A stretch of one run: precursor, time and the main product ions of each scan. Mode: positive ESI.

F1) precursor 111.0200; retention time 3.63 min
> '88.004' '100'
> '70.958' '69'
> '97.010' '51'
> '69.934' '38'
> '70.942' '33'
> '88.968' '27'
> '87.004' '21'
> '89.002' '15'
> '55.935' '10'
> '88.953' '9'
> '98.007' '4'
> '68.963' '4'
> '56.966' '3'
> '77.999' '3'
> '93.070' '3'
> '55.055' '3'
> '83.061' '2'

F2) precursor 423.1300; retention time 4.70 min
> '423.127' '100'
> '333.130' '48'
> '243.133' '6'
> '218.850' '5'
> '177.838' '5'

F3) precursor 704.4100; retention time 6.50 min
> '184.073' '100'
> '86.097' '30'
> '521.345' '18'
> '645.328' '5'
> '597.765' '4'
> '104.107' '4'
> '185.139' '4'
> '295.090' '4'
> '249.207' '4'
> '55.071' '3'

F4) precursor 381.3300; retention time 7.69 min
> '381.329' '100'
> '145.043' '25'
> '129.048' '13'
> '237.943' '7'
> '140.943' '6'
> '64.927' '6'

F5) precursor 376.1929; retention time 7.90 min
> '335.167' '100'
> '334.166' '21'
> '333.151' '16'
> '331.136' '8'
> '336.170' '7'
> '283.113' '4'
> '72.937' '2'
> '278.093' '2'
> '376.191' '2'
> '90.948' '2'
> '330.162' '2'
> '332.141' '2'

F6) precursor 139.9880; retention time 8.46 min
> '116.972' '100'
> '57.935' '20'
> '98.961' '9'
> '139.988' '3'
> '74.097' '3'

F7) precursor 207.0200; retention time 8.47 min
> '115.964' '100'
> '133.975' '26'
> '184.002' '12'
> '165.991' '7'
> '116.972' '5'
> '113.964' '3'
> '156.991' '3'

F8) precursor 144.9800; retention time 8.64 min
> '121.966' '100'
> '62.929' '20'
> '103.956' '12'
> '120.965' '4'
> '144.982' '3'

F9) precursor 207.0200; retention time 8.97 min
> '115.964' '100'
> '133.975' '25'
> '184.002' '11'
> '165.991' '6'
> '116.972' '6'
> '156.991' '3'
> '113.964' '3'

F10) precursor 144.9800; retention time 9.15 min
> '121.966' '100'
> '62.929' '21'
> '103.956' '12'
> '120.965' '4'
> '144.982' '4'

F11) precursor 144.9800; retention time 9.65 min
> '121.966' '100'
> '62.929' '20'
> '103.956' '12'
> '144.982' '5'
> '120.965' '3'

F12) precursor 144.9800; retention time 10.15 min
> '121.966' '100'
> '62.929' '19'
> '103.956' '12'
> '144.982' '3'

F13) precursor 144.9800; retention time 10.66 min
> '121.966' '100'
> '62.929' '19'
> '103.956' '14'
> '144.982' '4'

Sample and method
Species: Mus musculus
Mass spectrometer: Q Exactive
Sample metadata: material: adrenal gland; sex: female; extract: methanol-water (1:1); method: C18 reverse phase, positive ESI, Q Exactive
Study: ABX 3D Mouse Plates 17-21
Tags: Antibiotics, mouse models
